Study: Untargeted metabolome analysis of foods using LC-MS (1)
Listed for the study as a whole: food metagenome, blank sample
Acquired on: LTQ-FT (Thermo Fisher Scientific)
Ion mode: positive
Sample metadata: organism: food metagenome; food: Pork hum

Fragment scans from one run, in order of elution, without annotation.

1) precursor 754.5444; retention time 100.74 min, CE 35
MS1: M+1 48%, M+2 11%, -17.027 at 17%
283.047:842 471.086:231 510.272:167 591.406:437 613.757:155 653.635:169 683.328:164 687.521:257 701.550:999 702.272:233 705.245:472 730.580:211 736.730:759 737.383:215

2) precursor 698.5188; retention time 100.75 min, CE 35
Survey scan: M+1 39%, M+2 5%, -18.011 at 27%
389.357:302 423.324:651 441.304:512 611.388:304 612.641:665 631.480:348 644.753:603 645.497:592 648.321:634 649.552:266 662.927:741 663.565:542 679.566:999 680.604:890

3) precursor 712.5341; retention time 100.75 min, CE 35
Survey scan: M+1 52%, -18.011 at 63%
351.389:139 423.177:129 505.452:178 527.519:193 545.418:515 563.401:161 609.552:117 626.939:255 627.664:769 644.624:360 645.494:999 663.355:202 693.534:97 694.464:160

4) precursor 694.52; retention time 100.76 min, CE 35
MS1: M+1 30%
519.425:84 527.500:112 529.787:79 541.701:86 543.781:93 573.748:71 609.617:894 627.558:999 640.756:102 645.295:432 659.477:283 663.429:942 675.956:121 676.603:108

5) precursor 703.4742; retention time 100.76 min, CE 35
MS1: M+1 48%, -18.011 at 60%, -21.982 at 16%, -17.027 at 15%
335.326:253 351.326:347 352.182:274 353.361:658 392.354:259 408.459:233 409.460:892 410.373:305 547.657:337 578.560:384 604.688:228 605.659:226 686.654:562 687.540:999

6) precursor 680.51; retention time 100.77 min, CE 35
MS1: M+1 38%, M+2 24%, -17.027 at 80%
355.339:112 361.278:229 375.098:250 386.843:116 429.358:119 431.129:460 543.501:133 551.636:143 565.454:420 575.711:130 631.776:165 642.447:123 662.397:999 663.623:348

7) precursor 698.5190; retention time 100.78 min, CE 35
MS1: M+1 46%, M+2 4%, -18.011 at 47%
505.892:247 528.571:211 551.927:195 567.329:276 584.665:366 612.437:239 627.710:243 631.629:321 636.115:224 645.459:534 653.545:269 663.144:603 664.646:368 680.230:999

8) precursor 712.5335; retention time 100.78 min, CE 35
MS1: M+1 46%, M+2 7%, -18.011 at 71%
367.317:115 423.486:165 459.414:104 505.493:224 515.469:137 527.477:114 545.453:618 609.586:214 627.483:969 644.591:107 645.565:999 662.443:145 663.499:447 693.669:215

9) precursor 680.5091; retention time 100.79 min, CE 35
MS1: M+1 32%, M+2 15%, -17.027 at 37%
352.286:274 391.464:108 409.103:334 471.475:310 477.455:107 521.499:462 528.084:138 582.824:179 595.242:222 622.078:377 636.518:243 645.173:238 662.563:999 663.244:876

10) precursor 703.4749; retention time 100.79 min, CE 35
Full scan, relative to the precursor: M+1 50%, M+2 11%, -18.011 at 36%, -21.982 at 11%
335.268:203 353.351:491 407.272:383 409.366:734 410.222:243 547.388:173 563.698:165 574.347:217 577.489:235 578.503:501 591.558:171 605.417:308 686.593:608 687.585:999

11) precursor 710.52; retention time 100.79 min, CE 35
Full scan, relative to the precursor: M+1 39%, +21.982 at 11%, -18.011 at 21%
283.288:201 409.396:220 507.613:160 521.423:250 543.406:295 625.547:847 642.630:187 643.545:999 660.096:165 661.286:415 661.887:184 664.733:168 691.791:256 692.550:273

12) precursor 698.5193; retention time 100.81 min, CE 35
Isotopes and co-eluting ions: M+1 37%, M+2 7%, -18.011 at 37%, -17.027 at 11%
385.451:222 424.430:217 505.313:366 544.890:308 563.332:442 613.727:218 645.638:813 648.490:375 649.439:426 662.605:548 663.391:479 679.623:999 680.360:494 681.780:454

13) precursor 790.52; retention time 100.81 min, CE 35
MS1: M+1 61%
491.536:60 531.416:94 613.445:99 614.409:246 631.630:159 632.411:433 654.501:252 672.372:221 722.453:39 729.668:48 736.585:115 754.284:999 771.951:163 772.559:698

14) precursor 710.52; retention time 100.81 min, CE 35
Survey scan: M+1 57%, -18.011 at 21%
293.229:80 339.173:69 409.292:100 503.422:128 521.506:120 561.592:113 625.434:316 628.521:88 642.603:131 643.560:999 660.299:101 661.368:315 678.876:152 691.710:127

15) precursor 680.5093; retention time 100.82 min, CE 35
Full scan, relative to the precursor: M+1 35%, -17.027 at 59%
309.259:182 333.186:203 409.289:435 431.892:270 595.483:201 599.383:155 613.038:209 620.294:161 631.624:510 634.212:156 644.337:413 661.629:475 662.538:999 663.528:402

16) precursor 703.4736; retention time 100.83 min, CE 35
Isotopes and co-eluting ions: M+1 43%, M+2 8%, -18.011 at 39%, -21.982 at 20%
335.361:256 352.302:238 353.282:702 407.365:542 408.429:320 409.330:999 547.633:241 574.632:306 578.471:685 579.562:255 605.627:328 649.654:230 686.721:588 687.605:889

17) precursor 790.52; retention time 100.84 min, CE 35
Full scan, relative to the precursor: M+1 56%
499.203:33 531.539:67 613.594:67 614.591:175 631.667:158 632.509:335 654.569:225 672.257:277 736.383:44 741.080:42 753.173:46 754.476:617 772.439:999 773.427:77

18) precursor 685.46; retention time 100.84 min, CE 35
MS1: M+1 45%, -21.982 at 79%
283.353:88 333.210:323 389.407:929 472.828:165 513.537:142 525.457:347 557.656:197 559.708:130 575.823:161 585.594:148 597.463:111 599.454:999 667.536:668 668.553:177

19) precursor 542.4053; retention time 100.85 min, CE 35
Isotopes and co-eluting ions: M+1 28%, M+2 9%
229.093:31 253.085:15 279.148:27 353.357:135 389.028:27 407.111:30 475.442:31 489.391:150 493.226:54 507.461:999 510.224:47 511.250:46 524.317:122 525.386:271

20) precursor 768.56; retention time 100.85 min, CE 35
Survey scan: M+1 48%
241.251:288 269.224:233 335.412:488 348.973:369 351.371:471 443.359:317 545.659:426 547.394:374 668.662:304 701.495:538 719.370:999 731.363:370 737.750:490 750.597:404

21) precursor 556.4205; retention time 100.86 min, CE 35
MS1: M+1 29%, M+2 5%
227.220:80 229.209:190 261.180:32 279.016:36 335.038:40 353.326:221 407.341:63 489.572:171 507.462:999 521.496:33 525.190:100 537.767:39 538.609:99 539.242:36

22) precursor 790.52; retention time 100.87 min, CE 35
491.430:60 531.478:126 613.711:160 614.573:166 631.692:113 632.378:497 654.523:370 672.408:218 736.632:121 747.604:60 754.408:904 771.803:126 772.550:999 773.366:70

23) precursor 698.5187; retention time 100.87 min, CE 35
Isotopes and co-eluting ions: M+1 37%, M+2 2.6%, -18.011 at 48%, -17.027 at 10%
194.869:284 239.787:418 349.322:303 350.433:295 403.328:277 405.482:258 440.232:351 613.443:999 641.427:307 663.906:290 664.837:588 681.132:831 681.891:556 682.527:423

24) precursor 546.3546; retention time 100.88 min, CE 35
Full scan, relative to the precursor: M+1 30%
184.042:135 277.138:19 289.229:14 319.127:16 355.422:15 370.301:17 375.446:13 479.333:36 496.366:15 497.438:29 515.369:25 527.380:61 528.410:999 529.572:43

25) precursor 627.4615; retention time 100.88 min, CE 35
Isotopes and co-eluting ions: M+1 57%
277.266:49 433.440:31 499.503:38 515.619:47 517.498:62 529.560:40 535.548:110 537.408:39 541.468:64 553.641:105 555.516:123 569.470:43 591.378:144 609.506:999

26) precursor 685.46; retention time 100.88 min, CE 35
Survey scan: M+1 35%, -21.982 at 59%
317.281:102 333.257:104 373.318:127 389.341:361 391.148:112 557.399:77 575.540:70 597.140:108 599.522:999 600.690:125 649.116:86 666.604:185 667.622:356 668.417:117

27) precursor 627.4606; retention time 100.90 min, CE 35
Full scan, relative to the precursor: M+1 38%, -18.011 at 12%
461.460:31 509.395:43 517.473:108 535.566:112 537.412:43 543.667:37 553.580:37 555.606:52 569.448:41 571.533:48 580.872:41 591.861:57 608.882:67 609.528:999

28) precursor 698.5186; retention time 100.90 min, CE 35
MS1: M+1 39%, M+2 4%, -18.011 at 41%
271.189:297 387.289:483 487.340:343 557.145:446 568.508:533 585.487:448 611.374:513 613.559:316 643.474:530 650.288:999 655.539:483 664.318:514 680.983:367 681.691:371

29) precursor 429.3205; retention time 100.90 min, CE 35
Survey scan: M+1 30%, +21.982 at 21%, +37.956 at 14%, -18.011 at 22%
265.210:68 283.164:79 291.055:15 313.224:17 344.672:13 369.370:11 383.314:18 393.333:33 394.400:11 398.490:15 411.333:999

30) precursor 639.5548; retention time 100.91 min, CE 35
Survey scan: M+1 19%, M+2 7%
369.360:93 371.368:92 387.438:59 389.324:258 406.973:71 495.603:85 540.963:42 553.590:39 583.398:272 603.621:45 604.510:35 611.679:246 621.378:999 622.424:33
